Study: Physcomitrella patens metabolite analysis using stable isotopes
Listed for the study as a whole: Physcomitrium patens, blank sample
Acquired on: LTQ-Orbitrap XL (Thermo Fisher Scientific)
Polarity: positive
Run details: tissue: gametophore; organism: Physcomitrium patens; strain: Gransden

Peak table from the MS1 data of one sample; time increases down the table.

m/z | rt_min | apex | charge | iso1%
145.122 | 22.76 | 3.7e4 | - | -
415.157 | 22.76 | 2.5e4 | - | -
547.286 | 22.76 | 2.5e4 | - | -
119.107 | 22.79 | 5.2e4 | - | -
635.271 | 22.79 | 3.4e4 | - | -
447.095 | 22.79 | 2.0e4 | - | -
404.182 | 22.83 | 1.9e4 | - | -
376.223 | 22.91 | 6.9e4 | 1 | 20
173.099 | 22.91 | 1.9e4 | - | -
722.303 | 22.95 | 2.1e4 | 1 | 37
321.217 | 22.95 | 1.8e4 | - | -
145.122 | 22.99 | 5.9e4 | - | -
438.233 | 22.99 | 4.9e4 | - | -
375.165 | 22.99 | 4.4e4 | - | -
415.157 | 22.99 | 2.6e4 | - | -
357.154 | 22.99 | 2.2e4 | - | -
424.218 | 22.99 | 2.2e4 | - | -
446.087 | 22.99 | 1.6e4 | - | -
761.351 | 23.07 | 1.4e5 | 1 | 44
1396.824 | 23.07 | 4.1e4 | 2 | 132
182.190 | 23.07 | 3.6e4 | - | -
124.296 | 23.07 | 3.3e4 | - | -
541.264 | 23.07 | 2.7e4 | 1 | 35
207.138 | 23.07 | 2.1e4 | - | -
1193.497 | 23.07 | 2.1e4 | - | -
1121.661 | 23.07 | 2.0e4 | 1 | 67
523.254 | 23.07 | 1.5e4 | - | -
1128.845 | 23.07 | 1.4e4 | - | -
486.218 | 23.11 | 7.8e4 | 1 | 14
469.192 | 23.11 | 7.3e4 | 1 | 16
1397.075 | 23.11 | 4.7e4 | 2 | 120
124.274 | 23.11 | 4.6e4 | - | -
451.181 | 23.11 | 2.7e4 | - | -
225.149 | 23.11 | 2.6e4 | - | -
937.872 | 23.11 | 2.4e4 | 3 | 155
1112.260 | 23.11 | 2.3e4 | - | -
1125.043 | 23.11 | 2.2e4 | - | -
1121.460 | 23.11 | 2.0e4 | 1 | 84
935.712 | 23.11 | 2.0e4 | - | -
1121.060 | 23.11 | 2.0e4 | - | -
